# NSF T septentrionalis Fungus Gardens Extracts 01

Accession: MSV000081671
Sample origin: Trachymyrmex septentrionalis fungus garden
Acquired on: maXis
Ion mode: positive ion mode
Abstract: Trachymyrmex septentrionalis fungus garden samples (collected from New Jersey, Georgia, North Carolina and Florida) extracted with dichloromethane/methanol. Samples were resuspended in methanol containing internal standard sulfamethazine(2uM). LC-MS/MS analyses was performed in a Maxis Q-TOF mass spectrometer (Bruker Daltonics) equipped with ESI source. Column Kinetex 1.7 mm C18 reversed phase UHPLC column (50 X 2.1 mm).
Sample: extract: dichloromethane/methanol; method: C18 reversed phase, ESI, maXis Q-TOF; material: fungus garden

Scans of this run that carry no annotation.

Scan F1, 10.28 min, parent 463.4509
strong (>30%): 402.3775 403.3790 413.4121
medium (5-30%): 171.1130 172.0882 175.1436 175.1613 180.1227 239.1537 243.1306 250.1415 253.2083 264.2424 288.2731 293.3066 295.2363 299.0687 299.1350 305.3098 320.2959 321.2920 334.3635 372.3624 373.3891 374.3640 384.1595 384.3637 387.4013 407.3962 413.4469 426.4042 444.4460 448.3600 460.4550 460.4928 463.4576

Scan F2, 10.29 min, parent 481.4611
strong (>30%): 413.4112 479.4476
medium (5-30%): 191.1883 216.1453 217.1914 218.1577 224.2447 232.0280 233.2275 234.0033 237.2125 237.9985 245.2311 247.1171 257.2014 261.1651 262.2557 274.1324 287.0437 316.1894 318.2299 344.0952 349.3464 357.3411 359.2674 363.3662 387.4029 389.4136 398.1773 401.2784 406.2361 410.1529 414.2084 442.3337 479.2174 479.5786

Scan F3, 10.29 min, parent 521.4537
strong (>30%): 521.4564
medium (5-30%): 170.9926 220.2120 225.0384 229.0326 231.1524 253.2388 264.1771 268.2208 271.2093 273.2576 310.2166 343.1541 357.2479 408.3829 417.2575 433.2612 441.3783 455.3878 466.3558 490.5359 518.2471 519.3990
weak (<5%): 201.1683 255.2182 330.3069 409.3571 437.2794 457.3960 514.5751 518.5150 519.5241

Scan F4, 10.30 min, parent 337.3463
strong (>30%): 256.2660
medium (5-30%): 224.1243 257.2680 258.2171 282.2149
weak (<5%): 257.1602

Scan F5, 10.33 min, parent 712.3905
strong (>30%): 710.3792 712.3909

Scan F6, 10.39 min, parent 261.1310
strong (>30%): 261.1307
medium (5-30%): 245.1669 253.1028

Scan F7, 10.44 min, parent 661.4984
strong (>30%): 659.4677 661.4980
medium (5-30%): 191.1005 216.1365 231.1717 234.1942 244.1299 279.1864 281.1603 284.2257 297.1613 297.1998 299.2747 314.2731 315.2141 319.2279 336.2108 349.2448 351.3002 384.3387 405.2588 407.2850 457.3762 478.3159 498.2020 507.3698 508.3660 534.3801 546.3726 563.4922 603.4525 631.4747 655.4472 658.4996 659.5770
weak (<5%): 605.4626

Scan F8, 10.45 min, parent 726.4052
strong (>30%): 724.3934 726.4046
medium (5-30%): 724.4811
weak (<5%): 294.1391 723.5162

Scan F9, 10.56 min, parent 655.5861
strong (>30%): 181.1563 191.1753 192.1370 209.1902 236.1318 262.1123 264.1233 282.1339 407.3529 544.3572 653.4620 653.4956
medium (5-30%): 193.1590 205.0872 211.0709 219.1193 231.2335 234.1145 235.2418 253.1402 275.0670 353.2809 361.3111 365.3126 369.2050 372.3282 377.2286 381.3348 383.4150 389.3456 391.2064 408.3223 439.4221 546.3756 601.5120 602.5300

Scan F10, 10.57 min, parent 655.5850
strong (>30%): 264.1231 369.3085 544.3645 653.4871
medium (5-30%): 192.1425 207.0591 209.1890 216.0993 218.1197 220.0954 223.0914 235.1193 241.0744 254.1217 262.1067 263.1142 294.0924 310.1926 313.2760 323.2400 331.1327 335.2948 340.3044 346.2808 353.2683 363.3249 367.3076 371.3953 377.2714 544.4379 546.3831 638.6646 641.5802 653.3450 653.5364 653.5755

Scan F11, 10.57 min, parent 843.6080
strong (>30%): 783.5766 843.6035
medium (5-30%): 243.1136 277.2155 339.1083 363.1993 650.4768 664.5896 761.5966 762.6127 784.5966 785.5872 841.4216 841.5917
weak (<5%): 201.1354 245.0982 273.0717 280.1596 307.1714 346.1118 356.1646 393.1558 448.2716 474.1039 480.4373 550.4692 565.4232 571.3477 575.5114 577.6384 617.5018 629.4731 717.4658 824.3898 825.4268 839.5877

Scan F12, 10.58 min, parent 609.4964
strong (>30%): 183.1357 217.1242 251.2417 310.3117 333.2030 591.4924 607.4833
medium (5-30%): 177.0979 181.1610 194.1621 204.1082 205.1230 211.0982 225.1111 232.1472 237.1504 273.2222 299.2849 299.3073 308.2962 309.2961 311.3160 313.2773 314.2735 327.0780 353.2618 355.0888 386.2484 410.3305 429.3699 478.1813 606.3971 606.4871 606.5840 607.3022 609.4951
